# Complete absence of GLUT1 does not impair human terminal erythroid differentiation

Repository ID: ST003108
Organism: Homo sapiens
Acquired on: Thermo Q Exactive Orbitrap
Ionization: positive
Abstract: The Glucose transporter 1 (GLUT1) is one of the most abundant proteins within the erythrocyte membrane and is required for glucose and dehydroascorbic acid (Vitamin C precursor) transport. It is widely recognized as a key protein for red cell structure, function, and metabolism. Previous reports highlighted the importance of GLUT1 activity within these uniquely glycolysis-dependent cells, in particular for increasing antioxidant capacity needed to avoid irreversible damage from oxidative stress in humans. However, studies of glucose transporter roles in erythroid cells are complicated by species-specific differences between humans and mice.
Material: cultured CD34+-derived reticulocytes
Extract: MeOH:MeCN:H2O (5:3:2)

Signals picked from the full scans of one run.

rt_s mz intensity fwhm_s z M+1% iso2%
142 695.412 5.2e4 2 - - -
142 402.237 2.7e4 24 - - -
142 840.525 1.8e4 22 1 47 -
142 849.539 1.4e4 26 - - -
142 176.092 1.1e4 9 - - -
142 414.269 9.2e3 7 - - -
142 111.522 7.3e3 15 - - -
142 148.935 7.0e3 4 - - -
142 791.575 6.8e3 3 - - -
143 85.077 1.8e5 8 - - -
143 630.478 1.1e5 2 1 35 -
143 546.399 1.1e5 2 1 33 -
143 226.951 9.7e4 17 - - -
143 502.373 8.7e4 2 1 33 -
143 216.923 5.5e4 12 - - -
143 507.329 3.5e4 2 - - -
143 97.077 3.4e4 8 - - -
143 611.184 3.0e4 15 - - -
143 551.355 2.3e4 2 - - -
143 358.295 1.1e4 2 - - -
143 732.609 1.1e4 34 - - -
143 699.407 1.0e4 2 - - -
143 75.056 9.8e3 5 - - -
143 586.452 1.2e5 2 1 33 -
143 458.347 5.7e4 2 - - -
143 95.061 3.0e4 8 - - -
143 68.050 2.1e4 6 - - -
143 363.250 1.5e4 2 - - -
143 595.420 1.4e4 2 - - -
143 96.069 1.2e4 9 - - -
143 117.066 7.7e3 4 - - -
143 144.102 6.8e3 24 - - -
144 542.426 1.9e5 2 1 33 -
144 751.438 8.0e4 2 1 44 -
144 746.482 7.4e4 2 1 46 -
144 126.103 5.4e4 8 - - -
144 414.321 3.4e4 2 - - -
144 547.381 2.9e4 2 - - -
144 370.295 2.4e4 2 - - -
144 612.181 2.3e4 10 - - -
144 419.276 2.3e4 3 - - -
144 375.250 1.8e4 2 - - -
144 765.525 1.8e4 13 - - -
144 354.318 1.1e4 41 - - -
144 776.554 8.7e3 5 - - -
144 776.230 8.1e3 4 - - -
144 795.066 7.1e3 5 - - -
144 72.069 2.4e5 3 - - -
144 322.077 2.2e5 2 1 22 14
144 498.399 2.2e5 2 1 30 -
144 140.082 2.0e5 8 1 6 -
144 355.069 1.9e5 2 1 21 14
144 248.059 1.8e5 2 - - -
144 179.093 1.5e5 7 - - -
144 150.044 1.3e5 2 - - -
144 123.079 9.7e4 3 - - -
144 467.124 9.5e4 2 - - -
144 191.071 8.2e4 2 - - -
144 282.051 8.1e4 2 - - -
144 299.061 8.0e4 2 - - -
144 429.088 7.5e4 2 1 34 -
144 174.040 6.6e4 2 - - -
144 163.098 6.5e4 10 - - -
144 82.053 5.9e4 3 - - -
144 489.106 4.4e4 2 - - -
144 543.070 4.1e4 2 - - -
144 503.355 3.6e4 2 - - -
144 177.040 3.0e4 2 - - -
144 96.056 2.9e4 7 - - -
144 449.113 2.7e4 2 - - -
144 138.066 2.6e4 3 - - -
144 545.067 2.5e4 2 - - -
144 225.043 2.4e4 2 - - -
144 147.067 2.4e4 2 - - -
144 326.341 2.2e4 3 - - -
144 82.049 2.2e4 6 - - -
144 375.094 2.1e4 2 - - -
144 208.032 1.9e4 2 - - -
144 267.035 1.9e4 2 - - -
144 151.024 1.8e4 2 - - -
144 300.060 1.8e4 2 - - -
144 121.064 1.7e4 6 - - -
144 505.080 1.6e4 2 - - -
144 120.056 1.5e4 14 - - -
144 155.129 1.5e4 7 - - -
144 152.082 1.4e4 9 - - -
144 112.051 1.4e4 13 - - -
144 111.056 1.2e4 8 - - -
144 782.601 9.7e3 6 - - -
144 115.050 7.9e3 7 - - -
144 131.930 7.6e3 8 - - -
145 454.373 2.3e5 2 1 26 -
145 207.033 1.2e5 2 - - -
145 241.074 1.1e5 2 - - -
145 283.047 7.2e4 2 - - -
145 459.329 7.1e4 2 - - -
145 168.055 4.4e4 2 - - -
145 484.151 4.3e4 2 - - -
145 264.090 4.1e4 2 - - -
145 551.394 2.6e4 2 - - -
145 73.047 2.6e4 2 - - -
145 305.245 2.1e4 9 - - -
145 786.503 1.4e4 13 - - -
145 725.556 1.1e4 31 - - -
145 757.621 7.8e3 33 - - -
145 257.168 6.9e3 4 - - -
145 519.264 2.0e5 2 1 35 -
145 415.302 1.3e5 2 1 22 -
145 349.294 1.0e5 2 - - -
145 122.071 7.1e4 8 - - -
145 495.346 4.8e4 2 - - -
145 147.080 3.2e4 2 - - -
145 137.082 2.8e4 3 - - -
145 124.051 2.7e4 6 - - -
145 529.382 2.7e4 2 - - -
145 393.320 2.5e4 2 - - -
145 838.509 2.2e4 15 - - -
145 161.082 2.0e4 5 - - -
145 135.079 1.5e4 5 - - -
145 154.097 1.4e4 5 - - -
145 108.056 1.1e4 4 - - -
145 125.107 1.0e4 7 - - -
145 107.061 1.0e4 6 - - -
145 135.067 1.0e4 19 - - -
145 152.118 9.7e3 4 - - -
145 366.321 1.5e5 2 - - -
145 322.295 8.6e4 2 1 17 -
145 507.368 3.0e4 3 2 59 -
145 520.436 1.7e4 5 - - -
146 305.268 1.2e5 2 1 18 -
146 327.250 1.2e5 2 - - -
146 530.324 5.9e4 3 1 26 -
146 610.183 5.6e4 15 - - -
146 485.355 4.5e4 2 2 52 -
146 228.232 3.4e4 2 - - -
146 738.429 3.4e4 2 - - -
146 350.326 2.4e4 2 - - -
146 552.305 2.0e4 2 - - -
146 153.077 6.6e3 7 - - -
146 835.598 5.9e3 7 - - -
147 283.224 1.3e5 2 1 19 -
147 261.242 7.4e4 2 - - -
147 694.403 6.6e4 2 - - -
147 123.079 5.6e4 4 - - -
147 463.342 4.5e4 2 2 57 -
147 259.205 2.7e4 1 - - -
147 465.820 2.1e4 2 - - -
147 630.172 1.9e4 3 - - -
147 831.554 1.3e4 7 - - -
147 415.356 1.3e4 3 - - -
147 702.212 1.1e4 3 - - -
147 414.269 7.5e3 4 - - -
147 339.345 6.9e3 2 - - -
147 545.310 1.8e5 2 1 33 -
147 267.122 1.7e5 2 - - -
147 657.435 1.4e5 2 1 40 -
147 702.493 1.2e5 2 1 49 -
147 601.373 1.2e5 2 1 38 -
147 323.185 1.1e5 2 - - -
147 489.248 5.9e4 2 - - -
147 107.050 4.8e4 2 - - -
147 747.404 3.9e4 2 - - -
147 163.112 3.8e4 2 - - -
147 527.299 3.7e4 2 - - -
147 171.138 3.0e4 2 - - -
147 737.376 2.8e4 2 - - -
147 311.219 2.5e4 2 - - -
147 639.425 2.3e4 2 - - -
147 109.102 6.0e3 4 - - -
148 650.377 9.2e4 2 1 46 -
148 441.329 2.6e4 2 2 61 -
148 655.333 1.9e4 2 - - -
148 443.807 1.7e4 2 - - -
148 580.301 8.1e3 2 - - -
148 164.143 6.9e3 18 - - -
148 70.049 6.2e3 3 - - -
148 606.351 2.2e5 2 1 38 15
148 251.046 7.9e4 2 - - -
148 677.401 5.1e4 2 1 48 -
148 259.169 4.3e4 4 1 17 -
148 655.419 3.9e4 2 - - -
148 611.307 3.8e4 2 - - -
148 558.318 3.3e4 2 - - -
148 830.550 2.9e4 18 - - -
148 466.293 2.4e4 4 - - -
148 622.407 1.5e4 6 - - -
148 802.570 9.6e3 9 - - -
148 407.755 8.3e3 7 - - -
148 340.394 7.5e3 5 - - -
148 185.115 6.7e3 5 - - -
148 75.101 6.3e3 4 - - -
148 108.081 6.2e3 3 - - -
148 132.102 6.0e3 5 - - -
148 204.123 5.8e3 4 - - -
149 567.280 9.4e4 2 - - -
149 635.128 1.4e4 3 - - -
149 293.247 1.0e4 4 - - -
149 523.254 1.7e5 3 - - -
149 556.441 1.1e5 5 1 29 -
149 732.548 3.2e4 3 1 45 -
